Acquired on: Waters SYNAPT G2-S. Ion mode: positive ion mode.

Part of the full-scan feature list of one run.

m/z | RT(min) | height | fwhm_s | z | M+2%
130.965 | 0.09 | 8.7e2 | 21 | - | -
151.921 | 0.09 | 4.9e2 | 6 | - | -
223.904 | 0.10 | 5.3e2 | 4 | - | -
191.932 | 0.10 | 2.1e2 | 4 | - | -
290.854 | 0.11 | 1.7e2 | 5 | - | -
166.957 | 0.12 | 4.0e2 | 3 | - | -
112.051 | 0.12 | 1.2e2 | 12 | - | -
116.926 | 0.12 | 9.3e1 | 5 | - | -
124.955 | 0.13 | 1.8e2 | 3 | - | -
254.865 | 0.13 | 1.2e2 | 5 | - | -
96.079 | 0.13 | 1.0e2 | 5 | - | -
269.908 | 0.14 | 1.4e2 | 4 | - | -
156.890 | 0.14 | 1.2e2 | 4 | - | -
208.941 | 0.15 | 3.3e2 | 10 | - | -
213.889 | 0.15 | 2.3e2 | 6 | - | -
194.952 | 0.15 | 2.0e2 | 2 | - | -
296.902 | 0.15 | 1.8e2 | 4 | - | -
177.948 | 0.15 | 1.7e2 | 3 | - | -
255.876 | 0.15 | 1.7e2 | 4 | - | -
108.961 | 0.15 | 9.4e1 | 3 | - | -
217.869 | 0.16 | 1.6e2 | 6 | - | -
130.008 | 0.16 | 8.7e1 | 2 | - | -
219.926 | 0.17 | 1.6e2 | 6 | - | -
98.969 | 0.17 | 1.1e2 | 7 | - | -
240.884 | 0.18 | 3.4e2 | 7 | - | -
184.883 | 0.18 | 2.8e2 | 9 | - | -
295.835 | 0.18 | 2.1e2 | 6 | - | -
150.913 | 0.18 | 1.6e2 | 10 | - | -
194.934 | 0.18 | 7.1e1 | 6 | - | -
236.851 | 0.19 | 7.1e1 | 4 | - | -
149.022 | 0.20 | 3.2e2 | 3 | - | -
263.864 | 0.20 | 1.9e2 | 4 | - | -
115.965 | 0.21 | 2.6e2 | 4 | - | -
185.890 | 0.21 | 2.4e2 | 5 | - | -
317.047 | 0.21 | 1.6e2 | 8 | - | -
229.858 | 0.21 | 1.0e2 | 4 | - | -
315.841 | 0.21 | 9.6e1 | 3 | - | -
273.887 | 0.21 | 9.3e1 | 3 | - | -
265.863 | 0.21 | 8.8e1 | 5 | - | -
156.961 | 0.21 | 3.8e2 | 4 | - | -
281.839 | 0.21 | 1.6e2 | 8 | - | -
186.899 | 0.21 | 9.7e1 | 7 | - | -
136.930 | 0.23 | 3.3e2 | 12 | - | -
177.901 | 0.23 | 1.6e2 | 4 | - | -
179.916 | 0.23 | 1.3e2 | 10 | - | -
199.858 | 0.23 | 1.2e2 | 14 | - | -
309.840 | 0.23 | 9.0e1 | 4 | - | -
293.853 | 0.24 | 1.4e2 | 4 | - | -
212.891 | 0.24 | 1.3e2 | 7 | - | -
303.878 | 0.24 | 1.3e2 | 7 | - | -
185.900 | 0.24 | 1.3e2 | 5 | - | -
463.724 | 0.24 | 1.1e2 | 6 | - | -
453.778 | 0.24 | 6.8e1 | 4 | - | -
242.882 | 0.24 | 1.5e2 | 6 | - | -
335.866 | 0.24 | 1.4e2 | 13 | - | -
213.888 | 0.25 | 3.7e2 | 5 | - | -
138.970 | 0.25 | 2.8e2 | 4 | - | -
214.913 | 0.25 | 1.4e2 | 5 | - | -
156.888 | 0.25 | 1.1e2 | 13 | - | -
94.965 | 0.25 | 1.1e2 | 10 | - | -
143.959 | 0.25 | 7.6e1 | 4 | - | -
241.882 | 0.27 | 3.4e2 | 10 | - | -
217.868 | 0.27 | 2.1e2 | 5 | - | -
254.869 | 0.27 | 1.5e2 | 5 | - | -
209.978 | 0.27 | 1.3e2 | 13 | - | -
133.911 | 0.27 | 8.7e1 | 8 | - | -
207.984 | 0.28 | 1.3e2 | 8 | - | -
335.858 | 0.28 | 1.1e2 | 4 | - | -
191.937 | 0.29 | 4.3e2 | 7 | - | -
258.880 | 0.29 | 2.6e2 | 5 | - | -
201.954 | 0.29 | 1.2e2 | 8 | - | -
219.930 | 0.29 | 1.2e2 | 5 | - | -
328.875 | 0.29 | 9.7e1 | 6 | - | -
245.891 | 0.29 | 6.3e1 | 3 | - | -
96.936 | 0.29 | 6.1e1 | 3 | - | -
262.867 | 0.30 | 3.4e2 | 7 | - | -
323.828 | 0.30 | 1.3e2 | 3 | - | -
255.877 | 0.30 | 1.3e2 | 10 | - | -
235.834 | 0.30 | 9.3e1 | 4 | - | -
269.905 | 0.30 | 8.2e1 | 2 | - | -
243.877 | 0.31 | 1.5e2 | 2 | - | -
209.982 | 0.31 | 2.3e2 | 4 | - | -
196.910 | 0.31 | 2.2e2 | 7 | - | -
217.858 | 0.32 | 3.6e2 | 4 | - | -
372.813 | 0.32 | 1.7e2 | 8 | - | -
97.976 | 0.32 | 9.0e1 | 7 | - | -
303.883 | 0.33 | 2.9e2 | 2 | - | -
193.931 | 0.33 | 2.3e2 | 4 | - | -
171.864 | 0.33 | 7.1e1 | 3 | - | -
125.985 | 0.33 | 6.0e1 | 6 | - | -
213.887 | 0.34 | 3.1e2 | 11 | - | -
246.858 | 0.34 | 1.8e2 | 5 | - | -
290.859 | 0.34 | 1.3e2 | 4 | - | -
161.095 | 0.34 | 8.1e1 | 4 | - | -
214.914 | 0.35 | 2.1e2 | 5 | - | -
173.869 | 0.35 | 1.6e2 | 4 | - | -
114.970 | 0.35 | 1.5e2 | 5 | - | -
290.854 | 0.35 | 1.2e2 | 5 | - | -
247.891 | 0.37 | 2.4e2 | 4 | - | -
270.886 | 0.37 | 2.1e2 | 3 | - | -
